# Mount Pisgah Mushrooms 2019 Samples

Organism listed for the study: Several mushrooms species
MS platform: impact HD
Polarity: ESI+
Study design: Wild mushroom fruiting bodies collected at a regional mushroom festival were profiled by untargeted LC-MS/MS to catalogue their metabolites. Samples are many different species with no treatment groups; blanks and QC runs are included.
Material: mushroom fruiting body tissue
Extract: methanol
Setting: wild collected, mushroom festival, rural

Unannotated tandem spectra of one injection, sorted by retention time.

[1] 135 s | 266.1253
72.0504|5;84.9996|100;86.0029|7;103.0276|5;105.0077|30;120.0555|19;121.0593|8;136.0374|4;144.0790|14;153.0807|7;207.0476|10.

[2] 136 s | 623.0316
289.9309|5;331.9420|7;351.9505|8;393.9645|17;413.9701|10;415.9671|13;455.9799|19;457.9790|5;475.9888|15;477.9854|37;540.0026|86;541.0074|8;558.0153|30;623.0323|100.

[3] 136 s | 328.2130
70.0344|16;72.0500|19;84.0523|6;86.0676|95;87.0698|10;110.0456|31;116.0450|100;129.0794|9;137.0411|7;173.1073|16;185.1449|68;187.1250|20;213.1416|11;215.1231|17.

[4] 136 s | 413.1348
86.0686|27;116.0460|25;129.0785|10;136.0388|100;137.0405|14;143.0943|11;162.0204|60;163.0242|9;185.1446|16;186.0676|8;203.0840|11;213.1071|29;281.0874|21;411.2107|8.

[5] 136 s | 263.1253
70.0348|5;84.9992|20;86.0684|5;103.0263|10;116.0447|28;120.0557|100;121.0596|6.

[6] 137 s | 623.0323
289.9296|7;331.9451|12;351.9496|8;393.9636|18;413.9690|13;415.9655|14;455.9826|19;457.9801|7;475.9890|20;477.9854|37;540.0041|100;541.0060|9;558.0157|32;623.0315|93.

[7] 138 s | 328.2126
70.0345|10;72.0497|16;84.0511|7;86.0673|100;91.0249|8;110.0438|26;114.0293|8;116.0446|88;120.0563|7;130.0259|6;137.0352|7;143.0936|6;185.1456|64;187.1230|19.

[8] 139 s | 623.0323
289.9294|5;331.9440|8;351.9510|7;393.9640|15;413.9711|11;415.9660|11;455.9832|17;457.9792|5;475.9889|16;477.9852|36;540.0035|93;541.0064|9;558.0152|29;623.0319|100.

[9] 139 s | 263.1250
70.0340|6;103.0274|10;116.0450|20;120.0555|100;121.0591|5.

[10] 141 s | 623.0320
289.9310|5;331.9429|8;351.9527|7;393.9637|14;413.9701|12;415.9651|12;455.9826|17;457.9756|6;475.9901|20;477.9850|31;540.0038|80;541.0077|10;558.0136|28;623.0308|100.

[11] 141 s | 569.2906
86.0676|9;136.0496|7;164.0853|16;178.1034|18;194.0992|7;210.0944|12;212.1096|6;230.1256|12;323.1873|100;324.1904|24;353.1970|46;354.2013|12;371.2098|15;515.2562|15.

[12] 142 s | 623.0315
289.9298|5;331.9442|8;351.9506|6;393.9644|17;413.9708|11;415.9660|11;455.9806|14;457.9835|5;475.9900|18;477.9847|29;540.0031|81;541.0071|10;558.0147|26;623.0317|100.

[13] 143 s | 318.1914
84.0507|13;86.0665|42;110.0450|8;116.0451|22;120.0547|18;128.0822|12;129.0784|17;159.0908|50;170.0395|34;173.0725|19;173.1084|100;213.1089|9;231.1538|8;259.1140|11.

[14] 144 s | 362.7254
86.0675|28;110.0463|17;116.0448|16;120.0568|19;177.1313|35;197.1098|37;215.1220|40;261.0185|21;269.1965|58;305.1906|77;305.6944|31;314.1945|24;322.1991|17;362.7240|100.

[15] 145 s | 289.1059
86.0677|5;156.0590|12;168.0602|22;170.0762|100;171.0795|13;180.0612|26;182.0766|11;198.0729|10;208.0600|7;210.0737|14;212.0525|8;216.0839|30;226.0690|8;272.0787|6.

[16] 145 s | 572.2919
86.0674|22;116.0450|48;185.1456|100;186.1486|14;213.1062|14;213.1420|47;217.0646|23;227.0867|43;229.1028|21;245.0622|45;328.1767|67;329.1788|12;358.1492|11;457.2243|27.

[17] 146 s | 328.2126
70.0340|20;72.0497|22;84.0508|12;86.0679|95;116.0450|100;123.0189|14;129.0795|18;136.0509|10;137.0008|8;137.0347|15;158.0703|14;170.0401|15;183.1297|10;185.1454|64.

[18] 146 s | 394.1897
70.0344|10;72.0506|6;86.0673|48;110.0450|17;116.0449|20;120.0558|100;121.0584|7;129.0787|8;136.0514|36;156.0530|6;178.1134|8;213.1052|19;233.1476|7;281.0998|11.

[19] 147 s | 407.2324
86.0675|27;120.0558|44;164.0863|41;170.0390|10;194.1000|12;196.1152|15;210.0952|15;212.1115|35;230.1229|100;231.1275|12;323.1859|72;324.1892|17;353.1976|21;371.2088|23.

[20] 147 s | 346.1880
72.0504|13;86.0671|9;127.0623|24;142.0633|44;152.0495|4;169.0769|10;170.0603|6;187.0887|100;188.0928|6.

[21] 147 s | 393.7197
72.0499|48;86.0671|50;110.0459|36;112.0597|23;116.0448|37;120.0552|58;129.0785|36;136.0524|100;156.0560|30;157.0784|38;241.1132|32;249.1425|38;261.0815|25;280.0750|29.

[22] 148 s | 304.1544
72.0502|10;144.0580|8;146.0377|34;147.0411|4;159.0700|10;188.0516|100;189.0552|9;205.0795|10.

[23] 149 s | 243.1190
84.0152|100;86.0674|72;132.0780|26;158.0967|6;197.1095|9;226.1393|5.

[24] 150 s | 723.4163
86.0321|19;114.0285|20;131.0583|60;226.1010|13;361.1966|36;379.2115|14;475.2693|14;479.2665|18;493.2825|21;609.3456|16;623.3602|21;705.4009|41;706.4064|18;723.4148|100.

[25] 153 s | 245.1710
70.0343|11;84.0139|9;86.0676|100;93.0417|8;105.0433|7;110.0436|9;132.0775|7;140.0820|7;158.0951|12;169.0579|16;187.0569|11;197.0518|14;215.0630|18;226.1380|11.

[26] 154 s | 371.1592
70.0344|17;84.0145|34;86.0321|43;86.0672|60;114.0297|42;116.0445|36;120.0544|24;129.0782|41;130.0614|18;131.0578|100;149.0685|17;167.0604|24;215.0709|16;371.1578|76.

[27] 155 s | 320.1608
136.0384|100;137.0407|8;302.1496|16;320.1608|36.

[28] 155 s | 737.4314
131.0575|47;149.0685|14;227.1221|22;245.1335|14;310.1667|15;361.1982|19;375.2156|19;457.2590|15;475.2680|16;493.2831|19;623.3611|15;719.4207|57;720.4237|29;737.4309|100.

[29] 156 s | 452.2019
86.0678|6;110.0445|6;116.0452|8;120.0558|8;127.0871|7;130.0260|5;136.0379|18;161.9998|8;258.1214|6;276.1320|48;277.1343|9;320.1611|100;321.1647|21;452.2079|11.

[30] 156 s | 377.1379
120.0564|7;172.0669|21;198.0482|7;200.0647|8;216.0606|10;243.0728|100;244.0756|14;359.1263|5;377.1373|29.

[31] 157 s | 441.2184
86.0680|26;116.0452|11;164.0864|50;196.1154|20;212.1103|27;213.1102|11;230.1227|100;231.1253|14;244.0819|12;292.1074|10;357.1718|75;358.1784|20;387.1830|18;405.1949|28.

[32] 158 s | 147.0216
65.0073|15;91.0261|100;92.0306|6;119.0237|35;129.0211|8;147.0210|8.

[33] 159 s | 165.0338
65.0072|8;91.0260|100;92.0299|5;95.0217|4;119.0240|88;120.0278|7;147.0217|44;148.0255|4.

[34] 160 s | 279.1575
69.0388|8;86.0676|100;120.0557|48;166.0653|10.

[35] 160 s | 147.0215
65.0070|17;91.0258|100;92.0304|6;119.0243|30;129.0200|5;147.0213|6.

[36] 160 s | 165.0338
65.0072|8;91.0259|100;92.0299|5;119.0238|89;120.0286|7;147.0216|43.

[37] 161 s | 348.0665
86.0681|16;110.0458|8;120.0549|20;129.0779|8;142.1010|8;147.0211|43;156.0569|7;187.1258|100;188.1274|10;207.0960|8;213.0485|9;220.9958|14;239.0066|8;257.0174|14.

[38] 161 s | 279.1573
84.0155|11;86.0675|28;103.0275|5;120.0558|100;121.0584|9;166.0655|12.

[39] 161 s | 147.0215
65.0075|17;91.0260|100;92.0308|9;119.0256|22;123.9936|6;128.0261|15;129.0211|10;145.0530|8.

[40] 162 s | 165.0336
65.0069|7;84.9306|7;91.0262|100;95.0208|8;103.0257|5;119.0238|99;120.0284|9;120.0558|7;129.0214|4;147.0213|44;148.0255|9.

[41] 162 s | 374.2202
84.0148|21;86.0671|87;102.0275|28;116.0450|10;120.0561|25;129.0416|28;132.0775|28;137.0341|12;152.0847|6;170.0966|22;197.1096|63;210.1426|7;215.1218|100;243.1173|10.

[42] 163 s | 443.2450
72.0498|10;86.0674|22;116.0452|25;164.9973|6;169.0760|7;171.1295|6;187.0887|42;201.1053|100;202.1078|14;214.1010|12;215.0864|13;215.1208|10;229.1022|31;357.1734|8.

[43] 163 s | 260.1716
84.9994|100;144.0791|15;201.0946|15;260.1712|13.

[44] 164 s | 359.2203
86.0679|100;116.0455|31;120.0558|47;137.0360|87;141.0795|45;155.0955|31;156.0791|49;170.0399|81;183.0930|33;188.0525|55;200.1200|36;201.1057|84;213.1061|39;229.1028|29.

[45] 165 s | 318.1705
86.0675|30;144.0580|7;146.0373|29;159.0701|10;188.0518|100;189.0551|8;205.0791|12.

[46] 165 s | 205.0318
103.0277|21;120.0559|5;131.0249|13;187.0197|100;188.0235|5.

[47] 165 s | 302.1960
86.0674|100;110.0447|14;132.0556|10;132.0787|36;137.0006|12;142.1017|20;143.0955|91;144.0579|12;164.9974|14;170.0412|11;181.0643|11;188.0536|12;189.1016|19;283.0907|10.

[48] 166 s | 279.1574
86.0676|71;87.0724|4;103.0275|6;120.0554|100;121.0596|7;166.0651|20.

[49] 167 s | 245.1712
72.0506|74;84.0535|5;86.0676|100;107.0231|13;129.0482|6;132.0784|6;133.0785|5;136.0361|8;146.0948|37;147.0583|6;168.9976|5;184.0311|5;215.0882|8;237.0412|5.

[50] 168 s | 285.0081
65.0078|5;92.0213|61;108.0180|100;109.0219|5;110.0343|5;129.9925|10;155.9895|86;156.9922|4.

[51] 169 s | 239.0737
105.0452|9;108.0560|7;117.0460|7;131.0250|9;134.0349|9;137.0358|16;151.0196|11;152.0392|7;163.0174|9;169.0714|7;174.0461|7;181.0547|19;196.0654|7;239.0738|100.

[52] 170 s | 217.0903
83.0196|40;101.0331|11;111.0180|91;113.0335|17;127.0508|20;128.0385|16;129.0464|16;130.0404|13;141.0345|16;155.0475|100;157.0465|11;172.0005|12;173.0603|43;174.0483|17.

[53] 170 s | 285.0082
65.0057|4;92.0215|66;108.0180|100;110.0356|6;129.9924|13;155.9893|81;156.9929|5.

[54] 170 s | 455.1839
86.0679|9;116.0473|9;143.0946|4;168.0558|7;171.0930|6;215.1234|8;228.1165|8;239.0734|100;240.0745|10;243.1203|4;262.0675|6;301.1157|5;309.1203|12;453.2599|5.

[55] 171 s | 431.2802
86.0666|75;116.0449|22;120.0564|35;132.0777|32;143.0957|35;159.0708|31;170.0393|24;171.1280|26;173.1093|21;185.1453|100;213.1427|31;219.1167|52;283.1058|22;412.1821|61.

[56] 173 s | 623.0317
289.9317|6;331.9450|8;351.9494|8;393.9636|21;413.9699|12;415.9676|9;455.9830|19;457.9773|5;475.9888|17;477.9859|36;540.0038|92;541.0070|9;558.0148|27;623.0310|100.

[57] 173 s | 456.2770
86.0674|37;116.0451|23;141.0792|10;155.0960|14;183.0940|16;200.1210|100;201.1068|49;202.1098|4;228.1181|29;229.1047|10;229.1368|9;341.2073|4.

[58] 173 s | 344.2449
72.0500|20;86.0673|100;128.0453|14;137.0374|15;149.0007|10;152.9965|21;183.0936|17;185.1449|40;195.0098|13;199.1634|11;231.0502|18;259.0450|12;268.9866|13;288.1101|11.

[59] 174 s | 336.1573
136.0384|100;137.0405|7;148.0396|50;204.1064|47;302.1507|5.

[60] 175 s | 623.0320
289.9299|6;331.9429|9;338.1949|22;393.9627|18;413.9711|10;415.9655|11;455.9845|14;457.9800|5;475.9882|18;477.9851|32;540.0042|89;541.0084|8;558.0134|28;623.0312|100.

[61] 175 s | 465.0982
147.0212|7;152.0349|10;274.1157|7;292.1267|11;300.1328|4;303.0388|100;304.0420|19;318.1442|12;336.1559|31;337.1583|5.

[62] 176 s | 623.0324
331.9437|10;351.9492|6;393.9633|15;413.9696|11;415.9674|12;455.9825|16;457.9783|5;475.9899|14;477.9856|36;478.9828|4;540.0050|85;541.0070|10;558.0162|30;623.0309|100.

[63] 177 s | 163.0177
62.9902|4;77.0053|6;79.0242|5;89.0097|100;90.0123|8;103.0266|12;107.0234|11;117.0085|35;119.0227|6;131.0242|5;134.0082|5;135.0210|23.

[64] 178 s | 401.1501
86.0675|16;116.0452|10;137.0366|15;143.0949|12;147.0199|6;171.0935|7;189.0335|5;189.0731|12;204.0590|32;205.0646|6;219.0854|11;354.0882|10;399.0988|11;401.1499|100.

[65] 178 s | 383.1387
86.0677|18;137.0360|100;143.0540|13;157.0452|19;163.0200|12;174.0464|19;175.0542|21;189.0743|28;191.0160|13;219.0848|25;281.0334|12;367.0773|15;369.0950|12;383.1397|87.

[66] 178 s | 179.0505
91.0262|75;95.0224|6;105.0434|6;119.0237|100;120.0299|8;147.0214|100;148.0279|7.

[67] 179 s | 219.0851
115.0285|26;128.0380|32;129.0456|67;131.0251|22;131.0614|32;141.0471|51;145.0419|33;157.0433|25;158.0510|55;159.0230|17;173.0394|19;174.0476|100;186.0484|23;189.0718|32.

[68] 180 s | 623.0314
219.0844|7;261.0618|9;331.9452|7;351.9504|7;393.9636|18;413.9711|11;415.9668|11;455.9820|18;475.9884|20;477.9859|30;540.0043|83;541.0046|9;558.0145|25;623.0319|100.

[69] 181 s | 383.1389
129.0457|15;137.0365|100;138.0426|22;147.9613|15;157.0433|22;174.0476|20;175.0565|19;189.0707|36;190.0747|22;201.0740|30;219.0845|21;220.0866|17;326.0326|52;383.1400|34.

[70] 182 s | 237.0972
128.0376|20;129.0455|53;131.0614|30;141.0468|39;157.0432|31;158.0510|35;159.0586|18;169.0454|15;174.0474|100;175.0535|20;186.0484|23;189.0722|58;201.0731|25;219.0852|17.

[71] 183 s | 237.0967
128.0375|17;129.0455|56;131.0608|33;141.0468|40;145.0432|17;157.0432|31;158.0507|44;159.0586|27;174.0474|100;175.0535|20;186.0486|26;189.0716|64;201.0731|25;219.0843|17.

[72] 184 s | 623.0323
331.9428|9;351.9507|6;373.9578|5;393.9628|18;413.9694|9;415.9647|11;455.9830|16;457.9797|7;475.9900|15;477.9851|31;540.0046|85;541.0049|9;558.0150|27;623.0312|100.

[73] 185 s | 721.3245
137.0361|18;161.0374|11;189.0727|10;205.0311|22;206.0353|6;219.0852|100;220.0887|20;272.1492|5;329.0536|4;341.0902|7.

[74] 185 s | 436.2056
75.9915|6;115.9912|8;127.0874|14;130.0260|11;159.0622|100;160.0665|8;161.0772|9;162.0004|41;179.0287|24;202.1071|15;233.0424|7;272.1180|6;287.1293|25;359.1542|10.

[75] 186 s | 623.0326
269.9222|4;289.9313|7;331.9429|9;351.9500|5;393.9631|18;413.9686|11;415.9657|10;455.9800|15;475.9882|19;477.9854|31;540.0038|85;541.0076|7;558.0169|27;623.0317|100.

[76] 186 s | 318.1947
136.0385|11;164.9976|6;300.1842|100;301.1877|17;318.1932|14.

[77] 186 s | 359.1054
86.0682|9;137.0367|46;142.0999|7;157.0430|7;161.0369|14;170.0395|100;171.0443|11;175.0560|44;187.0567|10;187.1248|17;189.0712|11;203.0527|13;215.0580|8;327.0871|9.

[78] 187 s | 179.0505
91.0262|57;119.0240|81;120.0275|4;147.0218|100;148.0260|11.

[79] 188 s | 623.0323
289.9293|6;331.9442|7;351.9514|6;393.9631|16;413.9706|12;415.9657|11;455.9813|16;457.9797|5;475.9887|20;477.9847|33;540.0037|84;541.0048|10;558.0153|24;623.0320|100.

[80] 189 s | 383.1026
91.0257|8;119.0236|23;120.0287|5;137.0345|5;147.0219|100;148.0253|19;187.0206|6;202.9826|9;220.9933|10;235.0114|7;239.0083|14;253.0236|13;257.0205|19;383.1017|56.

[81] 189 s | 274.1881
91.0260|5;98.9473|17;99.0165|100;100.0208|6;110.0344|4;119.0260|7;147.0233|10;158.0981|8;235.0078|4.

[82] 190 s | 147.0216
65.0073|24;91.0256|100;92.0278|11;101.0110|6;119.0250|26;120.0259|6;123.9865|4;128.0255|20;129.0232|7;145.0520|8;147.0199|6.

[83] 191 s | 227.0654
140.0260|16;167.0399|100;168.0433|7;185.0517|53;186.0541|4.

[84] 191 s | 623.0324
249.0484|8;253.1269|28;331.9442|9;393.9637|17;397.1180|13;413.9687|13;415.9646|11;455.9821|14;475.9915|18;477.9853|35;540.0038|87;541.0071|8;558.0147|26;623.0311|100.

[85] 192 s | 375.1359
81.0041|5;129.0452|6;137.0363|28;151.0171|100;152.0206|8;157.0431|10;171.0232|4;203.0525|9.

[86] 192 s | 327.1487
103.0270|8;105.0426|4;122.0118|7;131.0249|15;133.0408|21;135.0567|11;137.0364|100;138.0393|7;145.0422|8;151.0531|12;157.0436|5;163.0544|35;175.0556|5.

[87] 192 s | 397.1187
131.0269|11;136.0349|10;136.9982|9;137.0360|56;147.0211|20;175.0549|14;177.0358|14;189.0714|10;201.0340|15;204.0583|100;309.1044|9;395.1982|10;395.2343|17;397.1204|23.

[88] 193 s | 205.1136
91.0272|6;103.0289|13;105.0431|18;115.0284|15;129.0089|8;131.0251|10;133.0412|34;145.0419|10;149.0358|11;161.0383|100;175.0552|10;176.0631|48;177.0370|7;203.0485|9.

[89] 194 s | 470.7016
86.0673|23;113.0446|10;137.0367|13;138.1038|17;147.0208|13;247.0791|100;248.0818|13;249.0944|10;350.2084|26;350.7099|14;399.2010|10;413.1972|10;449.2239|14;466.2437|11.

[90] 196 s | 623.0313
219.0850|7;331.9444|11;351.9513|6;393.9646|18;413.9727|11;415.9650|12;455.9829|15;457.9766|6;475.9889|18;477.9845|30;540.0044|89;541.0054|9;558.0142|27;623.0310|100.

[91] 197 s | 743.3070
219.0846|10;383.1388|100;384.1429|22;385.1484|6;543.1603|4;545.1744|30;546.1795|11.
